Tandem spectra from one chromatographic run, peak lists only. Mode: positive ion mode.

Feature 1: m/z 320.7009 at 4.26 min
284.184 14
247.143 18
246.126 12
245.150 11
234.195 13
233.190 100
233.123 12
233.050 12
217.125 14
216.126 31
206.081 12
202.106 43
157.967 12
156.104 13
146.118 12
145.049 15
143.093 30
140.995 15
125.031 14
123.082 12
99.040 12
81.065 12

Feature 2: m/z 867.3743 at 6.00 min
455.169 16
454.173 21
453.167 100
437.197 6

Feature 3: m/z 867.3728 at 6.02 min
455.171 13
454.172 24
453.169 100

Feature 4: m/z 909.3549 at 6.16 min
867.340 7
634.919 7
627.519 13
499.165 19
497.172 7
497.143 9
496.244 6
495.154 24
491.124 17
474.190 6
468.308 6
440.201 8
438.203 19
437.262 8
437.192 100
413.262 7
373.013 8
357.010 7
348.175 7
288.810 7
264.281 10
135.081 10

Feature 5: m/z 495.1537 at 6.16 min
438.197 36
437.265 11
437.195 100
435.355 8
423.189 10
403.940 8
374.316 8
356.113 8
345.236 8
315.214 8
252.958 10
186.078 9
185.074 7
184.072 18
159.000 11
153.125 9
151.176 8
143.001 13
138.027 7
124.994 12
120.082 10
111.042 7

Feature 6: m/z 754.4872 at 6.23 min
671.166 10
661.090 8
578.982 10
568.194 8
565.804 8
551.292 8
481.299 8
481.125 8
438.198 21
437.194 100
419.074 8
407.905 13
384.375 7
377.195 8
377.168 8
353.201 8
339.173 8
249.998 8
212.265 9
184.075 29
109.096 9
104.104 7

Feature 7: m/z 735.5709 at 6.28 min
658.027 12
615.121 13
597.490 12
594.986 23
585.251 12
473.888 13
437.196 24
390.310 14
380.294 13
342.925 13
323.220 12
318.298 12
309.107 12
300.290 13
290.014 13
241.251 12
210.087 15
205.089 14
185.070 16
184.073 100
124.995 13
120.966 13

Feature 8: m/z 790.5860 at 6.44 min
673.970 10
614.958 11
605.546 20
427.856 11
424.958 12
380.243 11
341.233 12
321.278 12
320.901 10
306.937 11
286.272 10
233.168 16
185.075 10
184.164 10
184.075 100
175.182 10
175.134 19
135.000 10
133.981 10
117.089 19
106.044 11
99.077 12

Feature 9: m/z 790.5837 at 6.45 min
774.549 11
721.147 10
696.082 10
649.072 10
606.549 12
605.552 20
603.533 10
233.174 28
228.754 10
218.919 10
212.955 10
189.109 12
185.098 11
185.074 15
184.073 100
176.136 10
175.130 18
166.161 11
155.008 10
149.905 12
135.007 13
117.087 28

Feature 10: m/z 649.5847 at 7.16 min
544.242 13
529.248 12
479.094 12
472.326 13
455.754 15
453.153 14
384.160 13
338.162 13
337.292 17
336.286 100
334.251 13
322.269 17
314.307 13
306.282 15
290.112 16
264.271 15
244.873 19
233.101 15
221.160 16
184.072 12
177.108 14
175.084 13

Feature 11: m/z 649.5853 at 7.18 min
618.418 8
531.744 8
491.333 7
469.212 7
435.355 8
356.147 8
338.296 15
337.288 34
336.289 100
290.997 7
284.060 7
280.946 8
271.160 9
264.266 7
261.229 7
233.083 7
223.924 7
220.930 8
220.145 7
213.160 9
205.103 8
101.072 9

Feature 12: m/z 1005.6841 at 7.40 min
1003.480 12
1001.608 11
941.540 13
913.919 14
856.987 12
783.562 16
725.560 15
710.376 12
623.281 11
546.353 17
526.379 14
526.294 12
525.378 76
524.647 14
524.368 100
365.301 12
195.009 16
184.069 19
148.942 12
140.068 27
105.109 14
104.102 28

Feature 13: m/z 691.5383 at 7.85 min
553.542 16
552.527 23
551.556 15
551.517 78
550.606 16
550.516 100
549.485 16
547.474 15
532.518 20
390.200 18
349.274 16
335.238 14
303.045 16
271.170 15
254.285 18
240.014 15
237.226 17
219.046 14
207.141 16
204.088 14
184.073 41
67.065 14

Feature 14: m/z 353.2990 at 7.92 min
344.310 7
310.121 7
309.331 8
286.292 7
285.301 7
265.271 16
264.928 6
264.269 38
243.138 7
237.213 8
236.238 9
185.073 14
184.072 100
183.153 7
161.128 7
135.116 6
124.997 11
122.096 7
117.084 8
97.081 7
97.046 8
96.075 7

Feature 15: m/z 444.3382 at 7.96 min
444.336 100
434.145 9
406.377 10
362.417 8
342.258 10
340.316 10
338.378 10
315.228 8
308.038 8
301.148 8
266.791 8
264.258 8
261.133 14
252.965 8
208.832 8
184.071 17
182.100 9
176.062 9
125.000 10
123.113 8
106.030 10
86.092 11

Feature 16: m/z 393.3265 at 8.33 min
393.329 100
377.318 13
329.295 11
322.184 12
312.232 14
265.270 10
265.167 11
264.264 13
264.096 11
263.128 10
224.106 17
213.099 13
207.055 13
184.068 22
177.097 12
151.022 13
149.023 25
136.088 10
124.995 10
121.101 15
86.093 12
50.043 11

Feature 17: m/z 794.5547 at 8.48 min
782.563 32
738.512 19
737.469 26
726.557 16
651.537 22
636.525 29
635.520 24
618.513 23
618.423 17
617.512 26
614.477 23
613.479 25
605.555 44
600.507 16
536.434 42
535.431 35
495.403 18
341.308 24
185.077 32
184.073 100
164.005 21
95.081 24

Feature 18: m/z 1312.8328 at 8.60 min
952.745 10
787.426 10
786.585 40
784.572 19
783.575 82
782.567 100
781.549 13
780.554 16
769.649 10
754.584 17
736.652 10
692.313 12
691.323 11
681.843 12
676.016 12
667.489 11
623.466 12
415.934 13
366.143 18
365.230 13
184.075 18
107.062 11

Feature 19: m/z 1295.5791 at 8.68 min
1295.568 12
807.549 12
806.600 13
805.573 13
782.618 13
770.608 12
756.546 16
700.398 12
700.320 14
661.285 23
660.476 12
660.286 41
659.290 100
654.333 26
642.726 12
638.306 30
637.303 21
637.205 13
627.537 14
214.125 13
204.088 15
156.044 14

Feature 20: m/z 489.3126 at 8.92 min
489.312 100
446.984 7
441.332 7
429.280 6
409.267 8
398.366 7
363.174 6
362.231 7
307.153 6
307.114 9
276.168 6
251.046 9
242.122 7
226.942 7
211.059 9
204.224 6
201.045 6
200.061 8
199.053 13
184.073 13
124.995 7
95.084 8

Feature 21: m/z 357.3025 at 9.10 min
355.368 10
355.240 13
319.116 13
296.298 12
290.164 16
278.277 11
264.270 47
255.104 10
250.159 13
213.109 11
185.074 18
184.073 100
157.997 10
135.088 12
133.106 11
124.999 39
124.042 10
112.027 17
111.113 14
103.036 10
98.981 11
86.095 18

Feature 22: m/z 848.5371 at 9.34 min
848.529 7
845.564 7
844.657 7
793.450 6
782.562 7
781.561 9
780.545 13
758.571 9
721.470 8
662.621 6
659.606 8
562.376 6
439.234 6
280.237 6
185.077 17
184.072 100
147.006 6
146.976 8
143.011 6
111.090 7
101.068 6
52.070 7

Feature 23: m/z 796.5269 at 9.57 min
796.526 10
794.562 11
737.451 10
735.505 10
725.555 10
722.482 7
655.563 10
654.558 10
653.547 7
652.533 19
651.544 8
615.488 6
613.477 7
611.520 8
607.566 6
521.258 6
185.074 13
184.074 100
162.958 8
146.982 6
121.103 7
86.096 8

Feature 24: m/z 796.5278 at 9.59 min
796.529 9
794.559 28
781.974 7
779.586 7
739.469 8
738.449 7
737.460 11
736.514 11
735.491 17
726.542 8
725.581 7
666.488 9
654.552 7
652.540 13
613.520 8
597.489 6
542.511 7
184.073 100
162.956 28
161.133 10
146.978 13
95.086 8

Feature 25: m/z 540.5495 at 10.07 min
540.548 100
538.533 14
494.334 13
448.692 14
409.368 12
371.200 11
328.225 11
309.264 14
304.348 12
293.222 16
282.283 19
279.289 12
265.264 12
264.268 20
253.129 13
242.283 11
227.823 14
213.120 11
199.174 11
123.113 12
121.101 11
101.068 14

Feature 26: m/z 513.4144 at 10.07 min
513.418 100
506.210 9
471.386 7
469.359 9
467.419 13
413.263 8
411.402 7
410.987 9
406.478 6
385.323 7
373.079 7
360.290 6
319.788 7
283.173 5
256.261 10
252.870 8
230.115 8
229.085 9
184.071 9
161.141 7
145.048 8
132.053 8

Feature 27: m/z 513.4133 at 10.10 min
513.413 100
511.496 8
511.395 12
511.015 10
485.398 8
481.394 7
453.352 7
399.402 7
339.139 10
325.274 6
289.320 9
282.250 7
260.863 6
257.276 7
257.126 7
256.292 8
253.044 10
247.143 6
230.139 11
160.115 11
139.115 11
119.079 9

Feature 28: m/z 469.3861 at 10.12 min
469.387 100
467.427 13
467.044 14
466.366 10
434.054 5
374.339 10
366.229 10
328.292 7
323.108 9
321.738 8
308.334 17
270.241 18
268.020 10
265.189 7
264.268 8
263.990 8
254.243 8
252.272 10
204.017 10
170.161 11
155.104 9
135.123 10

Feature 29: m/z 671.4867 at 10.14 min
671.485 100
616.535 15
613.405 13
480.933 13
467.400 17
339.298 17
335.218 19
294.131 33
292.243 13
287.127 13
279.203 13
271.281 14
266.139 17
265.266 18
264.266 31
251.097 15
225.143 16
199.174 15
156.141 12
136.114 15
101.096 15
99.113 13

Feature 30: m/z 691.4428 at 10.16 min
691.446 100
689.688 16
689.636 14
689.492 20
688.677 29
688.478 35
687.607 18
651.436 17
631.413 15
551.577 13
550.497 16
549.491 13
489.546 17
365.345 12
325.166 17
269.148 14
269.106 26
251.091 55
237.153 12
225.116 13
205.080 12
184.074 38

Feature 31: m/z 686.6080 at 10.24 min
683.743 29
666.730 21
617.622 23
549.593 48
516.418 25
433.341 21
374.272 20
325.219 28
308.211 34
290.185 26
269.196 20
269.150 48
262.191 23
251.134 100
244.168 23
234.186 22
233.123 36
218.174 21
215.239 20
152.138 21
137.119 30
132.104 22

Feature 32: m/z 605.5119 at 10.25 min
605.511 100
546.479 9
545.478 8
513.361 7
493.369 16
433.331 9
409.828 7
313.343 7
310.366 9
285.853 7
280.250 8
226.122 9
225.159 7
225.115 27
207.102 8
183.084 7
179.101 10
159.147 8
153.116 7
121.119 7
107.104 8
93.095 7

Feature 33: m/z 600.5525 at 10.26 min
598.728 12
598.045 9
493.362 9
490.408 10
447.812 11
372.298 8
306.330 12
282.194 9
281.188 20
278.297 12
275.178 9
226.120 18
225.116 100
208.105 10
207.103 12
197.119 16
180.105 10
179.101 46
161.086 10
151.101 14
121.084 9
105.085 9

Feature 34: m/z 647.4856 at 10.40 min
647.483 100
645.596 18
645.508 21
645.469 24
644.598 28
614.598 15
587.460 15
537.406 16
529.637 15
485.350 18
475.356 15
395.357 18
335.220 22
282.280 32
264.270 41
263.235 16
262.254 33
192.771 17
184.076 17
135.942 17
121.060 21
56.930 21

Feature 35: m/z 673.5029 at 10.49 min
673.502 100
671.481 15
670.617 7
617.510 10
615.491 7
586.531 8
585.554 8
562.419 9
546.440 9
546.370 8
545.370 12
543.428 8
532.446 7
335.212 17
299.254 7
281.140 7
188.148 8
171.099 7
151.078 9
133.118 7
123.080 8
95.059 8

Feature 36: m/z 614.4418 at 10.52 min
614.439 100
612.642 15
612.579 11
612.284 11
577.526 11
503.314 14
502.316 47
482.088 10
390.227 12
390.188 11
342.313 11
339.293 10
328.361 9
313.949 13
313.274 25
296.222 11
281.296 11
278.280 11
264.268 10
183.143 10
135.114 14
89.061 11

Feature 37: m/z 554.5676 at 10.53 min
554.566 100
552.450 13
551.637 18
534.553 10
518.493 11
476.314 15
433.359 14
370.308 13
311.319 14
301.196 11
300.290 16
296.246 14
264.271 12
261.123 12
250.089 12
195.143 11
185.106 16
174.142 12
167.954 11
133.085 13
132.097 23
127.143 16

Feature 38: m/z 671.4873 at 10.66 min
671.485 100
556.251 16
533.414 21
533.382 16
467.407 23
384.375 19
356.294 19
352.253 16
339.289 26
333.257 18
333.226 21
295.227 17
231.112 17
229.141 19
228.139 20
177.148 16
177.116 17
133.083 18
132.101 19
121.099 19
119.085 43
93.069 19

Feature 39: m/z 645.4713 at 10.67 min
645.475 100
643.540 41
643.481 13
642.622 21
605.398 13
586.474 12
584.934 14
535.324 17
335.221 12
313.285 16
309.324 15
282.281 13
277.220 13
264.264 36
250.257 11
224.234 13
213.132 13
184.982 12
179.095 12
123.076 17
113.130 12
89.059 17

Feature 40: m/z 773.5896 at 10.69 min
773.592 41
771.612 54
633.574 10
628.545 14
615.494 6
578.529 10
565.510 6
491.335 8
489.363 6
478.335 7
445.128 8
429.090 7
395.321 7
390.282 6
371.107 7
356.061 6
342.313 6
200.157 6
185.075 16
184.073 100
146.987 8
143.937 6

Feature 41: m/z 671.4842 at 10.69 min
671.489 100
530.424 12
437.216 12
425.323 12
404.004 12
383.377 12
375.255 12
335.221 14
334.210 21
333.207 29
293.215 13
283.283 12
282.288 13
281.302 12
277.216 12
264.270 31
248.247 13
229.136 13
189.117 13
177.114 15
171.140 12
119.088 14

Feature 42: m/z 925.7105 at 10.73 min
925.704 100
923.698 40
922.010 27
869.783 12
810.586 10
756.555 18
606.505 12
579.512 11
577.511 12
477.244 12
467.377 11
375.148 13
363.182 12
351.246 11
293.209 11
283.987 12
278.062 10
276.202 11
214.184 14
201.126 12
200.123 12
184.073 18

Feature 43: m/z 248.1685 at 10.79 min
213.155 9
188.151 8
187.105 7
174.102 14
173.084 9
162.099 5
149.093 7
148.087 43
136.086 12
132.065 11
131.068 10
130.071 12
125.089 11
124.085 100
119.056 5
115.053 11
109.073 14
109.059 11
107.062 18
83.073 10
83.059 10

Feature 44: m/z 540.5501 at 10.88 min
540.549 100
521.297 10
519.551 9
497.258 10
483.817 9
413.459 11
402.349 9
349.147 10
310.310 9
299.306 26
284.289 11
283.323 9
283.281 34
282.280 67
281.295 18
264.277 11
264.245 11
237.155 10
213.215 9
185.130 12
184.074 9
147.133 12

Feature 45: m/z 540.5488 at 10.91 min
540.549 100
538.295 11
505.422 8
503.243 8
499.504 8
499.379 12
408.214 8
342.280 11
301.318 9
300.319 9
299.306 15
283.318 10
283.283 36
282.280 56
281.906 8
281.295 14
264.262 17
256.260 8
255.252 9
241.145 9
239.121 12
80.945 9

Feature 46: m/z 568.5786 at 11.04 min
568.581 100
566.570 28
565.501 10
530.524 10
507.842 10
482.891 10
361.323 10
353.282 11
327.331 14
313.322 11
311.316 11
310.306 41
299.302 10
292.297 12
283.279 12
282.280 34
281.288 13
280.213 9
266.272 12
265.274 22
264.269 42
252.271 33

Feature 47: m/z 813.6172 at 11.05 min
811.597 22
809.591 9
752.523 10
697.487 9
628.553 9
627.532 14
603.523 11
495.363 10
381.239 9
353.236 11
264.261 12
262.255 10
255.135 10
252.262 10
237.103 16
234.091 10
233.171 10
213.221 13
184.073 100
146.982 17
120.963 9
86.097 12

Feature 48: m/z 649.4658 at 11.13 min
649.461 79
647.628 27
647.452 100
646.629 26
537.341 27
536.443 14
535.318 22
522.542 14
431.457 14
385.224 14
305.316 13
265.273 22
264.270 83
263.255 17
262.254 29
252.275 25
247.221 17
213.078 13
185.055 15
173.164 15
133.099 14
79.051 16

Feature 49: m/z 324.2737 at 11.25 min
324.273 100
322.306 6
283.186 6
282.167 6
266.140 11
265.145 9
220.048 6
217.188 6
196.131 7
196.109 7
182.082 8
155.075 6
154.059 6
144.847 9
126.038 15
119.072 9
112.018 11
100.018 5
99.030 6
99.012 20
98.105 8
86.003 7

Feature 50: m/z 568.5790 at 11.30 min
568.578 100
566.562 53
566.512 18
565.542 17
550.548 16
548.453 15
424.125 15
351.271 15
310.318 26
310.257 15
299.305 15
298.308 20
284.289 16
282.278 24
265.269 34
264.267 83
215.162 19
184.895 16
152.015 17
133.082 17
125.133 16
89.057 19

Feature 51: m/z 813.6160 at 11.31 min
813.623 35
811.720 15
811.601 32
810.584 56
753.573 16
751.632 15
751.529 22
673.602 17
668.576 17
628.587 15
600.505 22
575.480 14
450.385 15
264.260 20
229.136 18
211.211 16
185.079 27
184.072 100
183.035 16
164.007 18
146.978 37
98.982 14

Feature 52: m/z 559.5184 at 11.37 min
559.521 100
557.582 20
557.479 8
556.579 44
556.466 9
542.562 10
542.511 9
531.313 9
416.349 15
397.288 10
370.352 10
362.001 11
350.192 10
299.189 12
276.129 9
274.256 15
240.270 10
226.762 10
146.051 10
131.123 11
95.090 12
74.977 12

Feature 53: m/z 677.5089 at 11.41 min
677.509 100
675.619 13
674.649 15
663.658 11
656.528 12
642.143 11
615.498 11
590.480 13
575.424 12
572.305 11
538.532 12
516.517 11
436.287 11
435.282 13
360.323 13
341.207 12
337.388 12
259.251 12
248.862 13
229.151 12
184.075 12
133.081 12

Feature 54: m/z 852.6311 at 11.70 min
852.632 29
850.680 27
784.579 24
783.564 97
782.567 100
780.561 20
771.612 19
723.510 28
723.492 20
723.478 54
600.583 20
599.504 19
578.531 17
305.976 18
258.120 19
257.152 18
230.124 15
184.075 17
155.101 16
146.976 40
132.035 16
86.091 16

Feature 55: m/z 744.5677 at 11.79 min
741.699 27
701.536 35
684.492 49
613.544 27
606.690 27
605.546 49
605.197 31
604.528 47
603.527 100
601.513 32
466.401 29
442.348 27
323.304 29
267.271 34
244.225 27
184.070 72
178.005 29
149.131 31
138.089 29
120.962 32
116.048 35
109.096 43

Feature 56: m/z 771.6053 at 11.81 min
771.605 100
769.589 85
768.591 14
630.545 18
628.537 65
627.532 38
578.512 18
577.510 22
516.376 14
515.363 19
395.193 17
341.301 18
338.282 15
333.233 14
213.110 14
195.101 18
184.073 79
164.011 23
146.977 27
137.131 14
135.117 22
104.104 17

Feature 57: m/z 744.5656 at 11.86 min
741.559 16
697.493 14
613.487 14
605.553 59
604.532 35
603.534 100
602.520 24
601.520 39
575.495 14
489.358 14
465.357 13
362.212 13
355.108 15
320.267 16
292.195 13
279.236 13
197.011 13
184.072 31
164.008 17
147.117 15
137.130 14
109.097 14

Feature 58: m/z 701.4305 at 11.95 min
648.370 9
647.381 17
646.370 73
645.443 10
645.368 100
644.607 8
631.523 7
625.405 8
625.396 7
612.215 7
589.301 8
568.333 9
556.512 8
456.201 8
357.074 7
333.201 12
264.277 8
229.151 9
202.147 10
184.071 30
147.136 9
147.110 7

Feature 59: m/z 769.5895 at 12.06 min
769.595 100
766.567 15
719.417 15
711.556 15
628.541 32
627.531 59
605.545 16
578.520 16
577.528 18
565.523 21
559.507 16
515.367 18
513.350 32
493.391 17
491.368 15
307.103 14
227.131 20
195.096 21
184.073 34
164.008 30
130.157 15
97.067 15

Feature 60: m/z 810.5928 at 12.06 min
810.588 80
808.584 96
757.601 35
751.525 54
750.512 42
643.542 33
625.517 48
624.521 38
604.531 33
603.536 32
511.261 32
509.374 92
367.333 32
235.094 33
227.126 41
213.108 40
207.999 37
184.098 38
184.073 100
165.162 33
146.980 65
125.092 47

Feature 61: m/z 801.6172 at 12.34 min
799.619 31
799.607 37
798.573 43
797.636 37
686.605 27
620.531 32
617.504 32
604.538 30
602.587 28
577.508 28
561.598 30
545.337 33
507.364 54
281.196 28
264.270 42
263.244 30
252.273 32
239.088 35
229.151 33
184.100 35
184.068 100
132.103 35

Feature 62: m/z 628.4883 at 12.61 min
626.592 6
626.550 6
625.651 6
585.534 6
562.502 9
561.833 7
561.508 25
560.500 100
559.344 7
554.048 6
553.468 6
474.398 7
441.219 7
398.830 6
369.363 6
313.283 9
297.139 6
282.290 7
270.241 7
258.007 6
216.994 7
151.144 7

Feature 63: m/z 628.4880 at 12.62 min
626.312 13
585.528 10
568.491 10
568.065 12
561.606 11
561.509 52
560.583 10
560.503 100
547.637 10
542.491 10
426.204 11
402.167 12
345.077 13
329.316 10
313.275 12
287.153 11
277.209 10
264.267 23
231.199 11
230.996 11
226.956 12
109.100 13

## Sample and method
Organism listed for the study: Homo sapiens
MS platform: maXis
Preparation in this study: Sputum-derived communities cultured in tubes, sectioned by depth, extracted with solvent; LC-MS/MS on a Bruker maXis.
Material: sputum culture section
Treatment: tobramycin
Title: 3D WinCF Tubes
